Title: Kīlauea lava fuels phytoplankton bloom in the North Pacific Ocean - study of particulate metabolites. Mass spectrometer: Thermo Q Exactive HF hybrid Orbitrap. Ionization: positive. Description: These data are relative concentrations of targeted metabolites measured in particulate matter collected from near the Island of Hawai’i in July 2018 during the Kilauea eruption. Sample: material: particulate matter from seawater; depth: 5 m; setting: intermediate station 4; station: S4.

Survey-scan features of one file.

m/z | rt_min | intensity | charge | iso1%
176.9274 | 1.41 | 3.8e4 | - | -
167.0701 | 1.41 | 3.8e4 | - | -
226.0385 | 1.41 | 7.3e4 | - | -
183.9884 | 1.41 | 6.7e4 | - | -
239.1754 | 1.42 | 5.2e5 | 1 | 14
311.1237 | 1.42 | 1.0e5 | - | -
210.0611 | 1.42 | 5.3e4 | - | -
516.2779 | 1.42 | 4.7e4 | - | -
201.1121 | 1.42 | 4.3e4 | - | -
179.9812 | 1.42 | 3.8e4 | - | -
134.0363 | 1.42 | 3.7e4 | - | -
117.1025 | 1.42 | 2.0e5 | - | -
178.0723 | 1.42 | 1.5e5 | - | -
359.1813 | 1.42 | 1.0e5 | - | -
345.2020 | 1.42 | 6.8e4 | - | -
166.1227 | 1.42 | 4.2e4 | - | -
195.0877 | 1.42 | 3.7e4 | - | -
135.1169 | 1.43 | 3.9e4 | - | -
190.8482 | 1.44 | 3.4e4 | - | -
311.2077 | 1.44 | 6.8e4 | - | -
293.8549 | 1.44 | 4.1e4 | - | -
95.5460 | 1.44 | 3.9e4 | - | -
247.1666 | 1.45 | 2.8e5 | - | -
172.9959 | 1.45 | 4.1e4 | - | -
147.0917 | 1.45 | 2.7e5 | - | -
200.9912 | 1.45 | 6.5e4 | - | -
250.0934 | 1.45 | 4.0e4 | - | -
265.1547 | 1.45 | 3.6e4 | - | -
215.9833 | 1.45 | 3.5e4 | - | -
97.5148 | 1.46 | 7.7e4 | - | -
183.9880 | 1.46 | 5.9e4 | - | -
362.1809 | 1.46 | 5.8e4 | - | -
225.1233 | 1.46 | 4.0e4 | - | -
176.9539 | 1.46 | 3.4e4 | - | -
246.0365 | 1.47 | 6.6e4 | - | -
230.0594 | 1.47 | 2.0e5 | - | -
157.0859 | 1.47 | 8.1e4 | - | -
99.0139 | 1.47 | 7.5e4 | - | -
111.5221 | 1.47 | 5.6e4 | - | -
161.0597 | 1.47 | 4.2e4 | - | -
218.1386 | 1.47 | 3.4e4 | - | -
226.1437 | 1.48 | 2.2e5 | - | -
142.0863 | 1.48 | 5.6e4 | - | -
181.0843 | 1.48 | 5.1e4 | - | -
248.1699 | 1.48 | 4.4e4 | - | -
241.1182 | 1.49 | 1.3e5 | - | -
182.0673 | 1.49 | 5.2e4 | - | -
167.0700 | 1.49 | 4.3e4 | - | -
229.1547 | 1.50 | 1.2e5 | - | -
403.1210 | 1.50 | 6.4e4 | - | -
137.0267 | 1.50 | 4.2e4 | - | -
185.1172 | 1.50 | 4.0e4 | - | -
173.9590 | 1.50 | 3.8e4 | - | -
99.0139 | 1.51 | 6.7e4 | - | -
224.0117 | 1.51 | 3.5e4 | - | -
156.9660 | 1.51 | 1.2e5 | - | -
141.9835 | 1.51 | 1.1e5 | - | -
201.1097 | 1.51 | 7.8e4 | - | -
253.1182 | 1.51 | 6.6e4 | - | -
127.0391 | 1.51 | 5.3e4 | - | -
211.0578 | 1.51 | 3.5e4 | - | -
160.0227 | 1.52 | 5.9e4 | - | -
222.6269 | 1.52 | 5.0e4 | - | -
209.1536 | 1.52 | 4.7e4 | - | -
167.0701 | 1.52 | 4.4e4 | - | -
238.0673 | 1.52 | 4.2e4 | - | -
181.1273 | 1.52 | 1.8e5 | - | -
180.5747 | 1.52 | 6.7e4 | - | -
111.5219 | 1.52 | 6.2e4 | - | -
169.1273 | 1.52 | 4.0e4 | - | -
176.9539 | 1.52 | 3.5e4 | - | -
210.0584 | 1.53 | 3.9e5 | - | -
186.1852 | 1.53 | 4.1e4 | - | -
112.5199 | 1.53 | 3.8e4 | - | -
248.1315 | 1.53 | 1.3e5 | - | -
214.1150 | 1.53 | 4.4e4 | - | -
138.0883 | 1.53 | 4.1e4 | - | -
223.0635 | 1.53 | 3.9e4 | - | -
286.1279 | 1.54 | 1.5e5 | - | -
169.5635 | 1.54 | 3.8e4 | - | -
120.0810 | 1.55 | 4.0e4 | - | -
90.5074 | 1.55 | 3.9e4 | - | -
298.1144 | 1.55 | 3.9e4 | - | -
126.0055 | 1.55 | 3.9e4 | - | -
94.5467 | 1.55 | 1.9e5 | - | -
111.9687 | 1.55 | 1.7e5 | - | -
216.0949 | 1.55 | 1.4e5 | - | -
212.0776 | 1.55 | 4.7e4 | - | -
203.0915 | 1.55 | 3.8e4 | - | -
196.0829 | 1.56 | 9.3e5 | 1 | 7
223.1076 | 1.56 | 1.1e5 | - | -
151.0614 | 1.56 | 9.4e4 | - | -
180.5745 | 1.56 | 7.5e4 | - | -
299.1601 | 1.56 | 6.9e4 | - | -
213.2834 | 1.56 | 4.2e4 | - | -
112.0760 | 1.56 | 4.6e4 | - | -
171.0991 | 1.57 | 3.8e5 | - | -
216.0962 | 1.57 | 1.5e5 | - | -
216.9396 | 1.57 | 3.6e4 | - | -
99.0140 | 1.58 | 8.5e4 | - | -
